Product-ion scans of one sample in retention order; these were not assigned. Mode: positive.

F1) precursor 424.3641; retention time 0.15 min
88.1128	100
90.9775	13
220.9345	5
288.9244	6

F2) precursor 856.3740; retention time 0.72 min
80.9485	23
82.9456	5
96.9224	73
98.9196	27
112.8962	100
114.8937	42
176.0664	4
198.8633	8
214.8364	6
247.2647	4
272.7959	7
283.2148	4
520.4643	4
622.5436	5
682.5060	7
735.3776	5
759.2440	5

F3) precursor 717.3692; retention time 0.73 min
80.9485	11
84.0679	4
86.8750	5
86.9857	5
96.9226	28
98.9193	6
112.8963	100
114.8938	48
179.0999	4
181.9415	6
184.0741	6
305.1667	6
642.8829	5
717.3657	38

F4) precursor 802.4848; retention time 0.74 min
91.9294	10
96.9226	36
112.8963	100
114.8936	41
116.8916	5
184.0733	5
272.7952	4
288.7710	4
536.5786	6
642.5085	4
733.5350	5
802.4898	5

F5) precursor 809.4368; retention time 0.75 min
89.0605	5
96.9223	25
112.8962	100
114.8935	35
184.0753	4
288.7700	5
342.1816	4
522.5993	4
596.5390	7
797.2659	5

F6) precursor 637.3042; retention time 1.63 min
57.0708	20
83.0499	37
86.0971	6
91.0549	6
141.0701	6
147.1171	32
159.0807	4
163.0155	6
169.0761	4
175.0158	6
184.0737	33
227.0470	4
239.0471	12
337.0239	75
338.0271	5
393.0867	36
469.1181	18
525.1813	54
526.1841	9
581.2436	96
582.2472	19
637.3061	100

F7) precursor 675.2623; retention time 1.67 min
60.0817	1
86.0972	9
125.0003	4
184.0737	36
185.0774	4
287.0552	2
331.0464	5
557.1645	5
616.1803	12
675.2617	100

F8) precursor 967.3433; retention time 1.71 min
184.0737	16
199.0767	5
225.0546	24
243.0654	22
261.0769	5
269.0442	14
287.0554	43
305.0661	17
331.0452	100
332.0508	5
967.3423	25

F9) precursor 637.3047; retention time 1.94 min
57.0708	24
59.0612	8
83.0498	34
86.0971	19
91.0549	7
125.0004	10
141.0701	5
147.1171	29
160.0611	7
175.0152	7
184.0735	100
185.0775	7
239.0468	11
293.0992	8
337.0237	64
338.0274	6
393.0868	37
469.1186	18
525.1812	53
526.1865	6
581.2435	94
582.2471	16
637.3063	90

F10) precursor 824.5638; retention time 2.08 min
86.0972	16
125.0002	8
184.0737	100
185.0771	5
824.5674	10

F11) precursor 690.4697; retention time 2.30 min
86.0971	18
125.0002	10
184.0736	100
185.0773	5
690.4696	15

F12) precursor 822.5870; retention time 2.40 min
86.0971	20
125.0001	10
184.0735	100
198.0894	4
822.5895	10

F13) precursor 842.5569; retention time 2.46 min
60.0817	4
86.0971	21
125.0001	11
184.0736	100
842.5492	16

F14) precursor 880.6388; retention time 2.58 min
86.0971	16
125.0002	10
184.0736	100
185.0770	5
822.5859	14
823.5895	5

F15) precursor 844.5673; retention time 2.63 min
71.0738	6
86.0971	44
125.0001	10
146.9821	8
184.0736	100
185.0773	7
661.5018	73
662.5056	21
785.4930	15
786.5041	4
844.5665	48

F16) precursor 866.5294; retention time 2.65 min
86.0971	17
125.0001	10
184.0735	100
185.0771	6
866.5263	6

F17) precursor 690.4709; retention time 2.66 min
86.0971	19
125.0002	10
184.0736	100
507.3663	5
690.4705	21

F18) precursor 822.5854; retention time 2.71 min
86.0972	16
125.0002	9
184.0737	100
185.0772	6
822.5844	12

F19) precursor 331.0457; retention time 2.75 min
56.9656	37
72.9606	8
109.9916	6
124.0073	7
125.1079	9
128.0023	7
142.0173	9
144.0340	6
146.0129	7
156.0336	7
164.0235	9
172.0285	8
181.0649	8
183.0444	5
199.0756	19
201.0546	8
213.0548	6
217.0863	8
225.0549	60
231.0651	6
243.0656	50
251.0343	6
261.0762	10
269.0444	25
287.0555	88
288.0581	7
305.0662	32
331.0453	100

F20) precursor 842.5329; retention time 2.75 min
86.0971	18
125.0001	9
184.0736	100
659.4867	7
842.5389	13

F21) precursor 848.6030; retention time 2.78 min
86.0971	20
125.0002	10
184.0736	100
185.0774	5

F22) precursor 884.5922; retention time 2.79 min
86.0972	16
125.0002	10
184.0736	100
185.0772	4
826.5371	12

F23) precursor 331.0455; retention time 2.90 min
56.9656	38
72.9605	8
109.9917	4
124.0072	7
125.1078	9
128.0023	6
142.0177	7
144.0335	5
146.0128	6
164.0228	9
172.0279	6
181.0646	9
183.0445	5
197.0597	4
199.0758	22
200.0239	7
201.0548	6
213.0542	5
217.0847	6
225.0546	51
231.0644	6
243.0654	43
261.0763	9
269.0445	28
287.0553	81
288.0588	4
305.0660	30
331.0450	100

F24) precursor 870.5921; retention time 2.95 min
86.0971	19
125.0001	10
184.0736	100
185.0774	6
812.5466	6

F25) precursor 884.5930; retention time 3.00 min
86.0971	19
125.0001	8
184.0736	100
185.0771	5
826.5368	10

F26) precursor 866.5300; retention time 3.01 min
86.0971	19
125.0002	11
184.0736	100
185.0774	6
866.5236	9

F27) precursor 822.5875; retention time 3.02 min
86.0971	17
125.0002	11
184.0736	100
822.5855	12

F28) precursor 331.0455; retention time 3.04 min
56.9657	40
72.9605	6
109.9918	5
125.1077	8
126.0229	4
128.0020	4
142.0179	8
144.0332	6
146.0124	6
164.0233	10
172.0281	6
181.0646	9
183.0440	4
197.0597	4
199.0755	16
200.0234	5
201.0552	6
217.0858	9
225.0548	52
231.0658	5
243.0654	41
251.0342	4
261.0764	11
269.0447	24
287.0555	84
288.0585	5
305.0657	29
331.0453	100

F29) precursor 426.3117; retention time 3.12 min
59.0613	4
88.1128	9
376.3184	7
390.3347	100
391.3380	18
426.3113	33

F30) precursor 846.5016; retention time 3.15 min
60.0817	4
86.0971	27
125.0002	11
146.9820	4
184.0736	100
185.0772	5
627.4603	13
628.4670	4
787.4251	4
846.4943	14

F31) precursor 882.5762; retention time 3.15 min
86.0971	16
125.0002	8
184.0736	100
185.0778	5
824.5177	11

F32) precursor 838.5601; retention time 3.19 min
86.0971	22
125.0001	12
184.0736	100
185.0775	5
838.5593	6

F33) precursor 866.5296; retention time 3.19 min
86.0971	21
125.0002	10
184.0735	100
866.5207	7

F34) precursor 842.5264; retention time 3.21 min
86.0972	18
125.0001	10
184.0737	100
842.5380	9

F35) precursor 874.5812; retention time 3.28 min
86.0971	21
125.0002	11
184.0736	100
185.0771	5

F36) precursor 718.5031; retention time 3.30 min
86.0971	18
125.0001	10
184.0736	100
718.5026	19

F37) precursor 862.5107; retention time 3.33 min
86.0971	19
125.0001	10
184.0736	100
185.0772	5
862.5087	9

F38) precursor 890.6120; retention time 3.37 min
86.0971	21
125.0002	11
184.0736	100
185.0772	4

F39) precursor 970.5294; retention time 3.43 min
86.0971	19
125.0001	14
184.0736	100
185.0768	6
970.5280	17

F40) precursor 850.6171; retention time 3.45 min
86.0971	20
125.0002	10
184.0736	100
185.0773	4

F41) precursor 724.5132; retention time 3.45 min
86.0971	16
125.0001	8
184.0735	100
692.4865	19
693.4899	5

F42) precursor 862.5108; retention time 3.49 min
86.0971	20
125.0001	10
184.0735	100
862.5030	11

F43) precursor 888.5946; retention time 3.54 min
86.0971	21
125.0000	10
146.9818	5
184.0735	100
185.0768	7
888.5955	12

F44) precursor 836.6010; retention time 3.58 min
86.0971	19
125.0001	10
184.0735	100
836.6061	12

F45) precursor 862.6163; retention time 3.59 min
86.0971	20
125.0001	11
184.0735	100
185.0769	4

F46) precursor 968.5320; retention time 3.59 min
86.0971	19
125.0001	11
184.0736	100
185.0768	4
968.5275	13

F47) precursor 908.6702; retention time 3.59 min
86.0971	16
125.0001	9
184.0735	100
185.0771	5
850.6181	13
851.6245	6

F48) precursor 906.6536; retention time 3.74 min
86.0971	16
125.0002	8
184.0736	100
185.0773	4
848.6018	17
849.6085	6

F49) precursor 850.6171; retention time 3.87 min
86.0971	23
125.0002	9
184.0736	100
185.0772	5
667.4911	13

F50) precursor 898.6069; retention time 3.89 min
86.0971	18
125.0002	7
184.0736	100
185.0771	5
840.5566	13
841.5604	5

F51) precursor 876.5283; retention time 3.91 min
86.0971	19
125.0002	11
184.0735	100
185.0772	4
876.5241	12

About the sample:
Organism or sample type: Homo sapiens
Study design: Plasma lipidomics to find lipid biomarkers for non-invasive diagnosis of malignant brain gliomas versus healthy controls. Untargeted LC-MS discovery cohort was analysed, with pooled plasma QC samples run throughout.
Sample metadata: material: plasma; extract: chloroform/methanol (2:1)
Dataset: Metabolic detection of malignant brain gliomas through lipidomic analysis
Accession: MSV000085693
